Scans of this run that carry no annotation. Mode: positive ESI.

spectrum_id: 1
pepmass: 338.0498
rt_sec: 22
mass_to_charge: [179.0298, 177.0326, 285.0296, 71.0343, 88.0591, 232.0293, 283.0341, 230.0311, 73.0314, 90.0550, 105.0839, 196.0570, 124.0327]
int: [1.000, 0.976, 0.184, 0.181, 0.164, 0.072, 0.047, 0.038, 0.036, 0.031, 0.031, 0.023, 0.021]

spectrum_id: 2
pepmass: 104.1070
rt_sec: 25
mass_to_charge: [104.1093, 60.0832, 58.0677, 59.0756]
int: [1.000, 0.284, 0.243, 0.027]

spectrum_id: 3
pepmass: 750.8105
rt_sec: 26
mass_to_charge: [472.8523, 570.8238, 292.8714, 750.8059, 668.8236, 488.8406, 554.8464, 316.9202, 652.8129, 554.8887, 234.9182, 292.8871, 218.9463, 112.8958]
int: [1.000, 0.665, 0.562, 0.527, 0.498, 0.378, 0.353, 0.286, 0.219, 0.202, 0.148, 0.146, 0.142, 0.136]

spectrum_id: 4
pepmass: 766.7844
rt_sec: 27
mass_to_charge: [586.7978, 668.8054, 292.8798, 570.8541, 332.8899, 472.8578, 136.9381, 488.8287, 292.8645, 570.8273, 496.9087, 332.8049, 300.9490, 586.8217]
int: [1.000, 0.837, 0.725, 0.476, 0.455, 0.352, 0.277, 0.248, 0.247, 0.208, 0.167, 0.136, 0.130, 0.121]

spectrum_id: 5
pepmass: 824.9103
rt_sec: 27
mass_to_charge: [562.9309, 644.9271, 660.9107, 464.9520, 300.9462, 480.9150, 546.9578, 136.9408, 234.9170, 546.7851, 284.9730, 218.9409, 628.8192, 332.9092]
int: [1.000, 0.655, 0.453, 0.427, 0.422, 0.409, 0.360, 0.351, 0.325, 0.275, 0.248, 0.239, 0.221, 0.201]

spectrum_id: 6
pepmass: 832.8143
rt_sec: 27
mass_to_charge: [832.8119, 734.8363, 292.8740, 472.8622, 276.9024, 472.8471, 554.8669, 652.8317, 398.9195, 734.8625, 308.8471, 292.9068, 636.8693, 554.8477]
int: [1.000, 0.406, 0.398, 0.274, 0.258, 0.253, 0.251, 0.198, 0.194, 0.158, 0.102, 0.100, 0.098, 0.091]

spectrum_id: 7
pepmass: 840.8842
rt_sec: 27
mass_to_charge: [840.8896, 562.9257, 480.9304, 300.9471, 316.9178, 660.9055, 464.9552, 578.8922, 546.9521, 218.9442, 496.8990, 562.7599, 742.9062, 234.9048]
int: [1.000, 0.514, 0.350, 0.325, 0.314, 0.190, 0.145, 0.144, 0.126, 0.106, 0.100, 0.099, 0.098, 0.087]

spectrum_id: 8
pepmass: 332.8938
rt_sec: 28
mass_to_charge: [136.9400, 234.9169, 332.8953, 272.9449]
int: [1.000, 0.841, 0.214, 0.036]

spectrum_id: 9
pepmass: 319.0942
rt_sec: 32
mass_to_charge: [319.0951, 138.9387, 136.9396, 220.9420, 94.9313, 274.9107, 218.9418, 176.8756, 236.9126, 236.9419, 259.1009, 59.0660, 160.8979]
int: [1.000, 0.157, 0.117, 0.056, 0.055, 0.047, 0.045, 0.028, 0.019, 0.016, 0.013, 0.006, 0.005]

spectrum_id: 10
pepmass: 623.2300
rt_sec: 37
mass_to_charge: [623.2208, 453.1659, 237.0807, 219.1763, 116.9650, 454.1725, 388.1819, 325.0850, 437.1948, 325.0957]
int: [1.000, 0.212, 0.147, 0.099, 0.070, 0.069, 0.048, 0.044, 0.017, 0.015]

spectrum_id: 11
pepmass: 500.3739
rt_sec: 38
mass_to_charge: [500.3788, 483.3470, 465.3523, 447.3476, 429.3508, 429.3392, 401.3347, 59.0570, 249.1770, 89.0593, 249.1864]
int: [1.000, 0.559, 0.146, 0.119, 0.105, 0.082, 0.068, 0.067, 0.053, 0.021, 0.018]

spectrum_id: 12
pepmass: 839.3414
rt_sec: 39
mass_to_charge: [453.1677, 425.1375, 839.3409]
int: [1.000, 0.167, 0.113]

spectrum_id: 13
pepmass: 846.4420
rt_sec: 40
mass_to_charge: [415.2109, 432.2379, 846.4413, 119.0858, 281.1386, 135.0804]
int: [1.000, 0.418, 0.162, 0.115, 0.073, 0.032]

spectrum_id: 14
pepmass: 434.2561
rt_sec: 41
mass_to_charge: [417.2191, 119.0860, 120.0894, 135.0808, 136.0839, 121.0927, 283.1450, 282.1420, 137.0866, 416.2144, 107.0860, 281.1403]
int: [1.000, 0.344, 0.226, 0.139, 0.096, 0.058, 0.056, 0.042, 0.036, 0.036, 0.031, 0.027]

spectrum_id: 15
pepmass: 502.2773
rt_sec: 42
mass_to_charge: [502.2808, 415.2145, 88.0766, 119.0870, 135.0830]
int: [1.000, 0.176, 0.173, 0.116, 0.014]

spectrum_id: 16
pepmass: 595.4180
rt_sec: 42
mass_to_charge: [595.4166, 535.1588, 453.1613, 586.9146, 578.1400, 437.2069, 498.3817, 189.1492, 535.1964, 89.0602, 145.1242]
int: [1.000, 0.610, 0.131, 0.086, 0.068, 0.059, 0.047, 0.039, 0.033, 0.020, 0.013]

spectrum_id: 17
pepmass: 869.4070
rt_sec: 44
mass_to_charge: [455.1694, 454.1713, 453.1678]
int: [1.000, 0.612, 0.406]

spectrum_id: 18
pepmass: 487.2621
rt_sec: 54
mass_to_charge: [59.0625, 73.0769]
int: [1.000, 0.099]

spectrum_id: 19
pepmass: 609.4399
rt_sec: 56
mass_to_charge: [195.0363, 609.4368, 116.9680, 600.9236, 437.1924, 415.2040]
int: [1.000, 0.641, 0.076, 0.053, 0.047, 0.024]

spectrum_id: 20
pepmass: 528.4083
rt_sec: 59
mass_to_charge: [528.4010, 511.3989, 159.1404, 230.2466, 457.3730, 117.0879, 115.1095, 103.0781, 205.1427]
int: [1.000, 0.533, 0.276, 0.153, 0.144, 0.073, 0.072, 0.068, 0.048]

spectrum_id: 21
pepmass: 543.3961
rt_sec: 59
mass_to_charge: [543.3953, 437.1866, 526.1882, 470.1275, 526.2095, 184.0734, 534.8723, 534.8967, 487.0949, 487.1230, 414.0552, 526.1703, 470.1055, 437.1542]
int: [1.000, 0.372, 0.245, 0.212, 0.204, 0.181, 0.164, 0.164, 0.157, 0.157, 0.145, 0.143, 0.116, 0.111]

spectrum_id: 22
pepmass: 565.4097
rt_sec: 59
mass_to_charge: [565.4119, 449.1380, 505.3100, 556.9070, 195.0307, 59.0619, 547.4092, 133.0869, 87.0820, 117.0902, 203.1574, 145.1237, 59.0518, 523.3388]
int: [1.000, 0.196, 0.169, 0.136, 0.121, 0.102, 0.054, 0.053, 0.043, 0.038, 0.033, 0.028, 0.027, 0.026]

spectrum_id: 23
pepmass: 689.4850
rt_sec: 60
mass_to_charge: [689.4913, 231.2451]
int: [1.000, 0.039]

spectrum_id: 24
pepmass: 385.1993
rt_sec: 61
mass_to_charge: [133.0634, 251.1287, 101.0707, 119.0842, 105.0688]
int: [1.000, 0.411, 0.095, 0.077, 0.024]

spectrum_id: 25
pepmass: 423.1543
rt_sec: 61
mass_to_charge: [406.1714, 350.0957, 294.0356, 349.0961, 217.9411, 227.0465, 85.0267, 293.0358]
int: [1.000, 0.568, 0.300, 0.131, 0.103, 0.079, 0.032, 0.030]

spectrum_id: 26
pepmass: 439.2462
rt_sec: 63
mass_to_charge: [119.0872, 261.1231, 368.3059, 214.9501, 125.0969]
int: [1.000, 0.182, 0.144, 0.110, 0.084]

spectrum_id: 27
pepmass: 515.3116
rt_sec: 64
mass_to_charge: [515.3113, 59.0625, 100.1166, 513.6804, 119.0857, 217.0190]
int: [1.000, 0.146, 0.024, 0.015, 0.012, 0.010]

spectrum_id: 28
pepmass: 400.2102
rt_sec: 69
mass_to_charge: [233.1177, 133.0653, 187.1146, 159.1195, 337.1772, 157.0987, 383.1932, 119.0847, 249.1062, 169.1042, 151.1510, 120.0894, 199.0714, 83.0497]
int: [1.000, 0.795, 0.562, 0.233, 0.221, 0.199, 0.130, 0.091, 0.085, 0.063, 0.059, 0.053, 0.051, 0.044]

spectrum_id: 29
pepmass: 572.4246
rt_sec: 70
mass_to_charge: [572.4225, 555.4144, 563.9154, 415.2585, 191.1187, 115.1090, 59.0509]
int: [1.000, 0.420, 0.178, 0.096, 0.065, 0.045, 0.011]

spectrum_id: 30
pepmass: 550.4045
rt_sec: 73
mass_to_charge: [541.8889, 533.2579, 119.0486, 111.0477, 399.1876, 399.1743, 397.9239, 133.0851, 505.3047, 159.1412, 274.2751, 533.2351, 365.2618]
int: [1.000, 0.882, 0.451, 0.402, 0.382, 0.318, 0.286, 0.220, 0.215, 0.181, 0.158, 0.110, 0.091]

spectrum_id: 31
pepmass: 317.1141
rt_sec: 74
mass_to_charge: [317.1159, 256.9618, 257.0116, 136.9306, 98.9798, 300.2553, 282.2486, 95.0857, 86.0978, 58.0681]
int: [1.000, 0.294, 0.100, 0.073, 0.062, 0.054, 0.052, 0.046, 0.043, 0.012]

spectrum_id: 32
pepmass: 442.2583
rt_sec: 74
mass_to_charge: [397.2012, 442.2602, 263.1295, 207.1045, 119.0843, 135.0819, 425.3151, 107.0899, 159.1174, 133.0626]
int: [1.000, 0.308, 0.168, 0.144, 0.130, 0.104, 0.087, 0.036, 0.027, 0.024]

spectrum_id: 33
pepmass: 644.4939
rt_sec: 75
mass_to_charge: [644.4908, 627.4592, 115.1102, 173.1534, 627.4757, 231.2041, 117.0903]
int: [1.000, 0.130, 0.098, 0.068, 0.052, 0.038, 0.007]

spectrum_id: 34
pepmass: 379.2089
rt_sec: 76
mass_to_charge: [214.9533, 258.9431, 149.0243, 326.2365, 187.1158, 100.1172]
int: [1.000, 0.278, 0.105, 0.078, 0.059, 0.043]

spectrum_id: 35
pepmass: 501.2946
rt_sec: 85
mass_to_charge: [501.2985, 59.0632, 416.2133, 391.0185]
int: [1.000, 0.222, 0.018, 0.018]

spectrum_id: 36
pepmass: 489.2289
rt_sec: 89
mass_to_charge: [59.0636, 453.1400, 105.0694, 133.0649]
int: [1.000, 0.260, 0.208, 0.047]

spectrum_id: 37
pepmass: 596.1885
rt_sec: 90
mass_to_charge: [579.1686, 523.1091, 596.1946, 415.1460, 493.0884, 359.0780, 117.0107, 549.1523, 377.0960]
int: [1.000, 0.459, 0.413, 0.113, 0.095, 0.058, 0.052, 0.033, 0.023]

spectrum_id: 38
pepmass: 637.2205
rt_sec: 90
mass_to_charge: [637.2201, 59.0614]
int: [1.000, 0.173]

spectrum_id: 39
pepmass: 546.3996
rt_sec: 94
mass_to_charge: [184.0738, 546.3947, 529.3585, 529.3914, 528.3544, 165.0931, 86.1009, 133.0883, 125.0010]
int: [1.000, 0.913, 0.198, 0.132, 0.099, 0.055, 0.053, 0.050, 0.032]

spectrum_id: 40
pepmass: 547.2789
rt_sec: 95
mass_to_charge: [184.0709, 195.0355, 59.0617, 119.0876, 248.2097]
int: [1.000, 0.596, 0.535, 0.388, 0.224]

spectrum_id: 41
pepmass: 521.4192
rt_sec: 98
mass_to_charge: [521.4230, 184.0723, 503.3307, 503.4030, 185.0760, 195.0368, 104.1084, 125.0014, 485.3850, 485.3990, 465.1800, 461.1699, 457.4042, 175.1452]
int: [1.000, 0.710, 0.459, 0.284, 0.232, 0.149, 0.132, 0.114, 0.075, 0.064, 0.063, 0.063, 0.062, 0.039]

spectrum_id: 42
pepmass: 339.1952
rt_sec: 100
mass_to_charge: [189.1265, 133.0650, 158.9944, 98.9758, 177.0047, 105.0764, 219.0180, 219.0491, 237.0279, 149.1309, 219.0278]
int: [1.000, 0.456, 0.216, 0.111, 0.050, 0.038, 0.028, 0.028, 0.023, 0.023, 0.022]

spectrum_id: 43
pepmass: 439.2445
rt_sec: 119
mass_to_charge: [319.1968, 337.2072, 379.2187, 133.1079, 195.0456, 161.1298, 263.1249]
int: [1.000, 0.233, 0.192, 0.029, 0.028, 0.024, 0.020]

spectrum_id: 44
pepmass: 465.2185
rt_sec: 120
mass_to_charge: [235.1501, 331.1474, 237.1662, 281.1119, 220.1240, 197.0731, 195.0311, 119.0863, 131.0838, 405.1722, 387.2005, 213.0615, 377.1064, 319.1933]
int: [1.000, 0.578, 0.321, 0.310, 0.295, 0.224, 0.179, 0.144, 0.089, 0.071, 0.069, 0.068, 0.068, 0.063]

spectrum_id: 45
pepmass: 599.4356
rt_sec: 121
mass_to_charge: [319.1981, 599.4282, 337.2098, 219.1715, 526.3031, 435.1730, 539.2141, 495.1409, 433.2041, 539.1306, 59.0630, 477.0877, 364.1769]
int: [1.000, 0.393, 0.304, 0.148, 0.148, 0.108, 0.075, 0.057, 0.054, 0.045, 0.030, 0.028, 0.025]

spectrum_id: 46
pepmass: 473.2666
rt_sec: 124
mass_to_charge: [473.2639, 59.0620, 195.0348, 279.1083, 279.0859]
int: [1.000, 0.217, 0.116, 0.063, 0.047]

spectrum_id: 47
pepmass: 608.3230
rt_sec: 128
mass_to_charge: [608.3207, 548.2993, 489.2235, 445.1978, 492.2727, 296.0574, 433.2148, 309.2226, 60.0825, 510.3586]
int: [1.000, 0.146, 0.085, 0.061, 0.043, 0.025, 0.020, 0.017, 0.011, 0.011]

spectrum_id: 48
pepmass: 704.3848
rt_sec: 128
mass_to_charge: [510.3571, 668.2599, 492.3485, 184.0788, 89.0616, 104.1068, 365.3474]
int: [1.000, 0.223, 0.109, 0.067, 0.035, 0.025, 0.023]

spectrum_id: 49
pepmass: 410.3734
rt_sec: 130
mass_to_charge: [149.0239, 410.3741, 59.0630, 393.2289, 113.1363, 261.1496, 393.2692, 115.0742, 115.0790, 175.1452, 101.0581]
int: [1.000, 0.988, 0.602, 0.523, 0.120, 0.094, 0.065, 0.059, 0.051, 0.043, 0.033]

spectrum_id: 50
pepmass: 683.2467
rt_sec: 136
mass_to_charge: [683.2421, 195.0364, 116.9698, 427.0020, 445.0130, 152.9931, 134.9739]
int: [1.000, 0.734, 0.145, 0.068, 0.046, 0.027, 0.017]

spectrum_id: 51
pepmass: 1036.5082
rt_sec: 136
mass_to_charge: [531.2733, 548.2994, 1036.5107, 397.1951, 307.1183, 411.1824, 119.0906]
int: [1.000, 0.453, 0.182, 0.078, 0.056, 0.032, 0.021]

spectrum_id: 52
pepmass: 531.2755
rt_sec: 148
mass_to_charge: [531.2763, 119.0855, 133.0651, 397.1989, 411.1797, 263.1297, 307.1244, 235.1460, 529.6022, 263.1183, 243.1041, 129.0526, 217.1295, 472.3304]
int: [1.000, 0.466, 0.102, 0.093, 0.075, 0.061, 0.054, 0.046, 0.027, 0.011, 0.011, 0.011, 0.010, 0.010]

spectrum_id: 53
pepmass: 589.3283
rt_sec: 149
mass_to_charge: [589.3297, 59.0623, 531.2728, 548.1533, 395.0717, 195.0372, 307.2555]
int: [1.000, 0.140, 0.015, 0.012, 0.011, 0.010, 0.005]

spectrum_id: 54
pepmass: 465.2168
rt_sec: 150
mass_to_charge: [235.1464, 331.1540, 223.1447, 220.1250, 237.1627, 225.0753, 361.2122, 385.2951, 197.0704, 281.1125, 131.0818, 361.1957, 193.0959, 219.1367]
int: [1.000, 0.737, 0.501, 0.376, 0.253, 0.237, 0.193, 0.112, 0.107, 0.096, 0.087, 0.072, 0.053, 0.028]

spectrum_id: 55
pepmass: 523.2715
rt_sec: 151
mass_to_charge: [523.2753, 403.2169, 184.0753, 463.2423, 505.4301, 481.2422, 403.2342, 506.3546, 321.2195, 249.1823, 59.0636, 195.0315]
int: [1.000, 0.778, 0.285, 0.275, 0.256, 0.156, 0.128, 0.128, 0.102, 0.090, 0.087, 0.060]

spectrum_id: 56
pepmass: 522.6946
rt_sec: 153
mass_to_charge: [505.2242, 504.3589, 104.1037, 486.4011, 184.0800, 477.2315, 184.0664, 403.2220]
int: [1.000, 0.999, 0.616, 0.561, 0.419, 0.278, 0.215, 0.128]

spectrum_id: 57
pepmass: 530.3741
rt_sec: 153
mass_to_charge: [530.3801, 471.3071, 195.0368, 427.2548]
int: [1.000, 0.438, 0.027, 0.027]

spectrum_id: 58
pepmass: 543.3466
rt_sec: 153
mass_to_charge: [543.3403, 506.3566, 423.2037, 104.1150, 395.1786, 59.0615]
int: [1.000, 0.227, 0.052, 0.052, 0.050, 0.010]

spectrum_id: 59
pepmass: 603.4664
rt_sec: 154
mass_to_charge: [603.4665, 321.2101, 339.2158, 339.2370, 395.1828]
int: [1.000, 0.907, 0.220, 0.038, 0.031]

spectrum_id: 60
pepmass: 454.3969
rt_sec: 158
mass_to_charge: [454.3967, 240.1520, 437.3751, 241.1551, 239.1477, 89.0603, 133.0854, 149.0221, 436.3642, 134.0899, 437.2477, 153.0967, 90.0640, 141.0903]
int: [1.000, 0.283, 0.278, 0.233, 0.146, 0.073, 0.073, 0.050, 0.047, 0.038, 0.033, 0.020, 0.018, 0.016]

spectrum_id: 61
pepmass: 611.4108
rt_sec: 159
mass_to_charge: [611.4181, 576.4772, 594.4767, 491.3463, 281.0453, 280.2321, 356.0826, 59.0630, 267.0089, 576.4362, 195.0366, 295.2278, 277.2179, 355.0616]
int: [1.000, 0.118, 0.068, 0.058, 0.055, 0.047, 0.037, 0.036, 0.032, 0.027, 0.026, 0.022, 0.019, 0.016]

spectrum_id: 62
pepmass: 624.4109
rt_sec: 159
mass_to_charge: [624.4167, 59.0627, 562.3214, 580.3497, 606.4368, 562.2933, 184.0715, 562.3350, 539.1479, 525.3752, 506.2849, 580.2579, 259.0166, 221.0926]
int: [1.000, 0.276, 0.208, 0.134, 0.091, 0.088, 0.050, 0.044, 0.043, 0.042, 0.042, 0.022, 0.015, 0.014]

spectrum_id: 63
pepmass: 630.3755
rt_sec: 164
mass_to_charge: [630.3805, 531.2734, 119.0870, 531.2526, 100.1133, 397.2001, 600.3171, 599.8177, 373.1002, 235.1439, 263.1447, 133.0585, 263.1275, 411.1688]
int: [1.000, 0.558, 0.212, 0.168, 0.145, 0.121, 0.100, 0.066, 0.065, 0.052, 0.033, 0.023, 0.022, 0.014]

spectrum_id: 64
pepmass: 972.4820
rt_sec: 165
mass_to_charge: [637.3066, 972.4913, 654.3337, 581.2441]
int: [1.000, 0.295, 0.266, 0.173]

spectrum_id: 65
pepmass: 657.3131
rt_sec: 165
mass_to_charge: [640.3148, 584.2509, 637.3058, 638.3111, 583.2485, 582.2488, 639.3113, 581.2415, 528.1925, 527.1885, 526.1823]
int: [1.000, 0.303, 0.187, 0.126, 0.118, 0.106, 0.105, 0.091, 0.047, 0.046, 0.025]

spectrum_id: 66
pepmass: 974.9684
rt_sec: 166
mass_to_charge: [637.3020, 659.2783, 659.3079, 639.3112, 581.2574, 637.3278, 638.3170, 956.7642, 656.3322, 640.3304, 638.2970]
int: [1.000, 0.465, 0.323, 0.200, 0.190, 0.188, 0.170, 0.081, 0.067, 0.067, 0.022]

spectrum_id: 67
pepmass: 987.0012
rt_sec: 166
mass_to_charge: [637.2996, 682.3514, 654.3560, 581.2465, 682.3785, 987.0081, 638.2994, 655.3455, 638.3250]
int: [1.000, 0.665, 0.659, 0.536, 0.353, 0.344, 0.212, 0.049, 0.049]

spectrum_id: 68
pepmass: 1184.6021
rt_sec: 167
mass_to_charge: [531.2755, 1184.6105, 637.3101, 548.3010, 397.2006, 581.2565, 411.1832, 119.0864, 263.1296]
int: [1.000, 0.467, 0.176, 0.084, 0.082, 0.040, 0.036, 0.024, 0.022]

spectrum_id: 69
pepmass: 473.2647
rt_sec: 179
mass_to_charge: [473.2657, 195.0360, 59.0625, 279.0954, 237.0873, 116.9703, 350.8800, 279.0838, 290.8407, 88.0747, 134.9757]
int: [1.000, 0.180, 0.167, 0.138, 0.061, 0.027, 0.025, 0.019, 0.017, 0.009, 0.008]

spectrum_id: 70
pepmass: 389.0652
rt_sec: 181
mass_to_charge: [195.0368, 116.9681, 371.0576, 389.0640, 134.9797, 329.0079]
int: [1.000, 0.242, 0.202, 0.071, 0.036, 0.028]

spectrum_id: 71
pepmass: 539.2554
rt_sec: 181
mass_to_charge: [159.0816, 184.0748, 175.0125, 416.8805, 145.0674, 520.3739, 504.4169, 185.0873, 300.0659, 253.1196, 225.0661, 195.0376, 231.0753, 104.1064]
int: [1.000, 0.459, 0.410, 0.288, 0.212, 0.193, 0.190, 0.144, 0.110, 0.101, 0.095, 0.089, 0.064, 0.043]

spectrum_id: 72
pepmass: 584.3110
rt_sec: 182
mass_to_charge: [584.3184, 539.2552, 299.1389, 175.0085, 159.0774, 371.2209, 507.3182, 483.1831, 567.4355, 195.0406, 567.4573, 231.0807, 133.0679]
int: [1.000, 0.740, 0.175, 0.155, 0.143, 0.140, 0.109, 0.106, 0.087, 0.085, 0.058, 0.055, 0.042]

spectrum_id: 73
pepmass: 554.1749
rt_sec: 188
mass_to_charge: [371.0995, 355.0718, 223.0644, 554.1705, 281.0531, 267.0017, 537.1461, 207.0294, 297.0794, 420.1736, 299.0593, 285.0087, 225.0439, 73.0473]
int: [1.000, 0.632, 0.202, 0.189, 0.123, 0.122, 0.096, 0.094, 0.094, 0.078, 0.054, 0.045, 0.043, 0.037]

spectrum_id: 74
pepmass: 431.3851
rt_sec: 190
mass_to_charge: [237.0844, 431.3860, 195.0344, 116.9669, 244.1912, 371.2231, 228.1963, 193.1527, 152.9867, 134.9802, 173.1256, 107.0896]
int: [1.000, 0.863, 0.577, 0.223, 0.148, 0.042, 0.042, 0.031, 0.027, 0.026, 0.025, 0.023]

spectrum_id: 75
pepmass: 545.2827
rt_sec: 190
mass_to_charge: [435.1681, 545.2788, 228.9986, 183.0427, 229.0139, 379.1031]
int: [1.000, 0.516, 0.222, 0.151, 0.117, 0.069]

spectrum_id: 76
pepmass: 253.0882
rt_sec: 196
mass_to_charge: [195.0350, 116.9684, 59.0628, 253.0870, 134.9778, 152.9910, 114.9486, 88.9372]
int: [1.000, 0.643, 0.358, 0.115, 0.059, 0.049, 0.029, 0.022]

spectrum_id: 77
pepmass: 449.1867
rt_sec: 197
mass_to_charge: [449.1908, 243.0197, 59.0634, 417.1588, 117.0081, 149.0291, 367.2791, 361.0945, 356.0641, 165.0273, 389.2283, 367.2865, 195.0383, 417.1678]
int: [1.000, 0.309, 0.114, 0.104, 0.098, 0.096, 0.087, 0.086, 0.085, 0.073, 0.045, 0.043, 0.032, 0.023]

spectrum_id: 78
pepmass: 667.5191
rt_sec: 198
mass_to_charge: [667.5197, 323.2245, 607.4954, 626.0974, 309.2115, 341.2378, 219.1752, 327.2212, 665.3928, 607.5239, 625.5065, 626.0782, 383.2525, 323.2525]
int: [1.000, 0.339, 0.335, 0.188, 0.174, 0.171, 0.120, 0.050, 0.048, 0.046, 0.035, 0.035, 0.027, 0.025]

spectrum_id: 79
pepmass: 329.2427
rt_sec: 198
mass_to_charge: [329.2449, 253.0009, 195.0492, 98.9874]
int: [1.000, 0.137, 0.040, 0.029]

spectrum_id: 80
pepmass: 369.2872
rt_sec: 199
mass_to_charge: [369.2851, 327.0689, 215.1903, 352.2610]
int: [1.000, 0.092, 0.075, 0.048]

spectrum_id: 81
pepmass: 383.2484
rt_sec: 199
mass_to_charge: [323.2259, 341.2368, 383.2535, 342.2386, 309.2154, 359.2539, 157.0965, 324.2411]
int: [1.000, 0.441, 0.284, 0.028, 0.027, 0.023, 0.022, 0.022]

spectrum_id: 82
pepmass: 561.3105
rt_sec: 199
mass_to_charge: [217.0197, 561.3044, 323.2325, 367.2914, 305.2302]
int: [1.000, 0.173, 0.087, 0.062, 0.057]

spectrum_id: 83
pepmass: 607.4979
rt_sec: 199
mass_to_charge: [607.4965, 323.2245, 413.2816, 341.2372, 217.0244, 323.2120, 547.2410, 195.0364, 367.2765]
int: [1.000, 0.983, 0.412, 0.402, 0.299, 0.204, 0.158, 0.118, 0.097]

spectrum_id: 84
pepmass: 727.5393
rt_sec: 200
mass_to_charge: [667.5199, 607.5045, 443.2624, 323.2295, 727.5377, 383.2482, 341.2380, 309.2130, 625.5053, 441.9727, 327.2162, 607.4772, 195.0324, 686.4879]
int: [1.000, 0.259, 0.226, 0.203, 0.171, 0.143, 0.139, 0.095, 0.075, 0.038, 0.034, 0.034, 0.029, 0.027]

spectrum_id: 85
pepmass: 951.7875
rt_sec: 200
mass_to_charge: [667.5218, 951.7891, 327.2205, 607.4966, 891.7862, 891.8095, 323.2212, 309.2138, 625.5145, 685.5508, 341.2406]
int: [1.000, 0.152, 0.106, 0.093, 0.085, 0.085, 0.078, 0.077, 0.047, 0.045, 0.031]

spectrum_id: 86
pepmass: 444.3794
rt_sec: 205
mass_to_charge: [444.3793, 59.0627, 384.2534, 324.2319, 342.2423, 427.3104, 399.2472, 323.2258, 315.1848, 311.3014, 347.3219, 309.2083, 277.2090, 427.3762]
int: [1.000, 0.611, 0.129, 0.127, 0.115, 0.111, 0.100, 0.073, 0.051, 0.044, 0.033, 0.029, 0.028, 0.025]

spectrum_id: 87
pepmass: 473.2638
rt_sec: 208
mass_to_charge: [473.2653, 59.0623, 279.0917, 195.0354, 237.0864, 116.9670]
int: [1.000, 0.200, 0.175, 0.150, 0.026, 0.018]

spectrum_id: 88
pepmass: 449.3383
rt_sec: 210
mass_to_charge: [449.3385, 59.0639, 243.0143, 389.2340, 254.9995, 326.2308, 195.0435, 195.0323, 147.0190, 287.9125, 116.9680, 238.9525, 135.1133, 57.0721]
int: [1.000, 0.591, 0.155, 0.125, 0.101, 0.086, 0.066, 0.066, 0.058, 0.054, 0.051, 0.049, 0.037, 0.036]

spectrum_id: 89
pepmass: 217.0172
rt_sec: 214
mass_to_charge: [217.0181, 173.0820, 98.9749, 158.0118, 155.0683, 175.9853, 133.9717, 175.0242, 83.0486, 55.0582, 200.1271, 111.0470, 158.9761, 129.0699]
int: [1.000, 0.101, 0.053, 0.053, 0.052, 0.043, 0.040, 0.025, 0.022, 0.019, 0.013, 0.012, 0.012, 0.011]

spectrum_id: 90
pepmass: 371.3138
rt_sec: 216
mass_to_charge: [195.0366, 59.0619, 268.2617, 116.9673, 268.9511, 311.0007, 329.0095, 354.3505, 241.1821, 268.2803, 354.3064, 311.0276, 129.0543, 353.0531]
int: [1.000, 0.690, 0.656, 0.571, 0.547, 0.385, 0.341, 0.320, 0.264, 0.239, 0.228, 0.214, 0.186, 0.182]

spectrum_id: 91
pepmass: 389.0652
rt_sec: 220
mass_to_charge: [195.0352, 116.9678, 371.0526, 389.0686, 134.9768]
int: [1.000, 0.250, 0.197, 0.062, 0.046]

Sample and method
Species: Homo sapiens
Run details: material: serum; time: 3 months; treatment: aromatase inhibitor therapy; clinical group: stopped therapy within 6 months due to arthralgia; method: positive mode
Study: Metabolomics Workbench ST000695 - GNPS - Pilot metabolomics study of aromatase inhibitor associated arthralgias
